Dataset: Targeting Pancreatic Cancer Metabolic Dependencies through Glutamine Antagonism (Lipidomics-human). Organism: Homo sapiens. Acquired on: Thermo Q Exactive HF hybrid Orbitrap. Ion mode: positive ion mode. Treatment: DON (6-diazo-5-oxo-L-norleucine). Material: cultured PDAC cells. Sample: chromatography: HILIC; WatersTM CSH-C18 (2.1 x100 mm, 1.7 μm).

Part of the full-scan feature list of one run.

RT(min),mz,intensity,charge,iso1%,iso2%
11.73,183.484,9.2e4,-,-,-
11.73,230.186,9.1e4,-,-,-
11.73,263.050,8.8e4,-,-,-
11.73,159.048,8.5e4,-,-,-
11.73,184.667,7.8e4,-,-,-
11.73,77.775,7.8e4,-,-,-
11.73,69.034,7.7e4,-,-,-
11.73,220.019,6.2e4,-,-,-
11.73,389.121,5.8e4,-,-,-
11.73,486.132,5.5e4,-,-,-
11.73,80.974,4.7e4,-,-,-
11.73,176.098,4.7e4,-,-,-
11.73,77.718,4.6e4,-,-,-
11.73,221.113,4.1e4,-,-,-
11.73,228.037,3.9e4,-,-,-
11.73,121.506,3.5e4,-,-,-
11.73,134.073,3.3e4,-,-,-
11.73,535.121,2.7e4,-,-,-
11.73,109.102,2.3e4,-,-,-
11.73,279.159,2.2e4,-,-,-
11.75,345.105,1.7e5,1,20,-
11.75,121.465,1.7e5,-,-,-
11.75,121.487,1.3e5,-,-,-
11.75,100.076,1.0e5,-,-,-
11.75,77.774,9.5e4,-,-,-
11.75,427.105,7.5e4,-,-,-
11.75,166.027,6.9e4,-,-,-
11.75,98.024,5.6e4,-,-,-
11.75,198.063,5.6e4,-,-,-
11.75,529.103,5.0e4,-,-,-
11.75,182.024,4.5e4,-,-,-
11.75,128.071,4.0e4,-,-,-
11.75,165.113,4.0e4,-,-,-
11.75,403.085,3.9e4,-,-,-
11.75,77.745,3.0e4,-,-,-
11.75,166.063,2.8e4,-,-,-
11.75,397.068,2.7e4,-,-,-
11.77,184.621,8.0e4,-,-,-
11.77,140.011,6.3e4,-,-,-
11.77,233.915,5.8e4,-,-,-
11.77,359.240,2.7e4,-,-,-
11.80,165.050,1.7e5,-,-,-
11.80,77.763,1.3e5,-,-,-
11.80,77.731,6.3e4,-,-,-
11.82,77.741,1.3e5,-,-,-
11.82,274.069,7.7e4,-,-,-
11.82,162.022,4.7e4,-,-,-
11.82,281.057,4.6e4,-,-,-
11.82,134.017,3.8e4,-,-,-
11.82,470.143,3.8e4,-,-,-
11.82,319.045,3.7e4,-,-,-
11.82,203.114,3.6e4,-,-,-
11.82,165.982,3.3e4,-,-,-
11.82,417.143,3.1e4,-,-,-
11.82,121.470,2.8e4,-,-,-
11.84,144.066,1.8e5,-,-,-
11.84,121.466,1.7e5,-,-,-
11.84,121.510,1.5e5,-,-,-
11.84,77.763,1.4e5,-,-,-
11.84,77.742,1.3e5,-,-,-
11.84,183.482,1.1e5,-,-,-
11.84,184.668,9.6e4,-,-,-
11.84,485.962,7.0e4,-,-,-
11.84,184.035,6.3e4,-,-,-
11.84,182.024,5.7e4,-,-,-
11.84,254.045,5.2e4,-,-,-
11.84,98.061,5.0e4,-,-,-
11.84,121.445,5.0e4,-,-,-
11.84,166.027,4.9e4,-,-,-
11.84,121.499,4.3e4,-,-,-
11.84,168.069,4.2e4,-,-,-
11.84,233.077,4.0e4,-,-,-
11.84,235.913,3.5e4,-,-,-
11.84,382.316,3.4e4,-,-,-
11.84,118.066,3.4e4,-,-,-
11.84,77.759,3.2e4,-,-,-
11.84,109.077,3.1e4,-,-,-
11.84,77.746,2.9e4,-,-,-
11.84,139.123,2.5e4,-,-,-
11.84,304.073,2.4e4,-,-,-
11.84,262.128,2.4e4,-,-,-
11.86,121.465,1.6e5,-,-,-
11.86,74.024,1.4e5,-,-,-
11.86,121.488,1.1e5,-,-,-
11.86,395.160,8.7e4,-,-,-
11.86,77.764,7.0e4,-,-,-
11.86,82.053,6.9e4,-,-,-
11.86,310.113,5.5e4,-,-,-
11.86,77.730,5.3e4,-,-,-
11.86,355.057,4.6e4,-,-,-
11.86,361.074,4.2e4,-,-,-
11.86,88.060,4.0e4,-,-,-
11.86,121.045,3.5e4,-,-,-
11.86,71.074,3.3e4,-,-,-
11.86,203.047,2.8e4,-,-,-
11.86,194.118,2.7e4,-,-,-
11.86,256.175,2.4e4,-,-,-
11.86,184.009,2.3e4,-,-,-
11.86,77.732,2.3e4,-,-,-
11.88,165.050,2.0e5,-,-,-
11.88,121.509,1.7e5,-,-,-
11.88,178.009,1.1e5,-,-,-
11.88,158.084,4.2e4,-,-,-
11.88,155.154,3.4e4,-,-,-
11.88,479.075,3.3e4,-,-,-
11.88,105.111,3.0e4,-,-,-
11.88,285.119,2.9e4,-,-,-
11.88,144.951,2.5e4,-,-,-
11.90,165.127,2.0e5,-,-,-
11.90,121.507,1.4e5,-,-,-
11.90,92.047,1.3e5,-,-,-
11.90,121.463,1.1e5,-,-,-
11.90,77.728,7.1e4,-,-,-
11.90,121.441,6.4e4,-,-,-
11.90,204.220,5.1e4,-,-,-
11.90,77.028,3.9e4,-,-,-
11.90,157.061,2.7e4,-,-,-
11.92,110.093,1.3e5,-,-,-
11.92,77.774,6.9e4,-,-,-
11.92,117.082,6.8e4,-,-,-
11.92,118.103,5.4e4,-,-,-
11.92,305.029,3.8e4,-,-,-
11.92,227.114,3.6e4,-,-,-
11.94,79.044,1.7e5,-,-,-
11.94,196.039,1.0e5,-,-,-
11.94,198.053,8.5e4,-,-,-
11.94,167.092,7.4e4,-,-,-
11.94,166.098,4.3e4,-,-,-
11.94,108.056,4.2e4,-,-,-
11.94,198.124,3.8e4,-,-,-
11.94,138.066,3.7e4,-,-,-
11.96,187.070,1.4e5,-,-,-
11.96,77.762,1.1e5,-,-,-
11.96,367.164,6.2e4,-,-,-
11.96,82.053,6.0e4,-,-,-
11.96,182.024,4.2e4,-,-,-
11.96,195.003,3.7e4,-,-,-
11.96,103.087,3.1e4,-,-,-
11.96,288.119,3.1e4,-,-,-
11.96,155.615,2.6e4,-,-,-
11.96,374.037,2.4e4,-,-,-
11.96,129.103,2.3e4,-,-,-
11.99,100.056,1.0e5,-,-,-
11.99,102.072,9.7e4,-,-,-
11.99,121.485,9.0e4,-,-,-
11.99,81.045,8.6e4,-,-,-
11.99,77.773,7.0e4,-,-,-
11.99,102.092,6.3e4,-,-,-
11.99,421.111,3.5e4,-,-,-
11.99,126.066,3.1e4,-,-,-
11.99,205.230,2.5e4,-,-,-
11.99,156.541,2.4e4,-,-,-
11.99,121.457,2.4e4,-,-,-
11.99,486.121,2.3e4,-,-,-
11.99,121.520,2.2e4,-,-,-
12.01,117.076,1.1e5,-,-,-
12.01,111.069,7.4e4,-,-,-
12.01,121.532,5.9e4,-,-,-
12.01,185.023,4.7e4,-,-,-
12.01,226.050,4.6e4,-,-,-
12.01,277.034,4.5e4,-,-,-
12.01,376.175,3.8e4,-,-,-
12.01,260.027,3.6e4,-,-,-
12.01,120.095,3.4e4,-,-,-
12.01,160.181,3.3e4,-,-,-
12.01,175.108,3.3e4,-,-,-
12.01,87.053,3.0e4,-,-,-
12.01,235.080,2.9e4,-,-,-
12.01,173.021,2.6e4,-,-,-
12.01,207.124,2.3e4,-,-,-
12.03,112.087,1.0e5,-,-,-
12.03,185.140,2.7e4,-,-,-
12.03,219.029,2.3e4,-,-,-
12.03,145.014,2.2e4,-,-,-
12.05,111.056,2.0e5,-,-,-
12.05,165.127,1.8e5,-,-,-
12.05,97.029,1.7e5,-,-,-
12.05,84.081,1.4e5,-,-,-
12.05,203.275,5.8e4,-,-,-
12.05,86.065,3.8e4,-,-,-
12.05,213.095,3.4e4,-,-,-
12.05,244.166,3.2e4,-,-,-
12.05,309.088,3.1e4,-,-,-
12.05,451.080,2.7e4,-,-,-
12.05,347.242,2.6e4,-,-,-
12.05,77.757,2.5e4,-,-,-
12.05,335.063,2.4e4,-,-,-
12.07,77.740,6.9e4,-,-,-
12.07,485.956,5.7e4,-,-,-
12.07,88.061,3.9e4,-,-,-
12.07,497.147,3.7e4,-,-,-
12.07,271.021,3.6e4,-,-,-
12.07,82.053,3.6e4,-,-,-
12.07,489.114,3.1e4,-,-,-
12.07,520.107,3.1e4,-,-,-
12.07,194.033,2.5e4,-,-,-
12.07,290.066,2.5e4,-,-,-
12.09,121.466,1.1e5,-,-,-
12.09,150.014,8.8e4,-,-,-
12.09,121.488,6.5e4,-,-,-
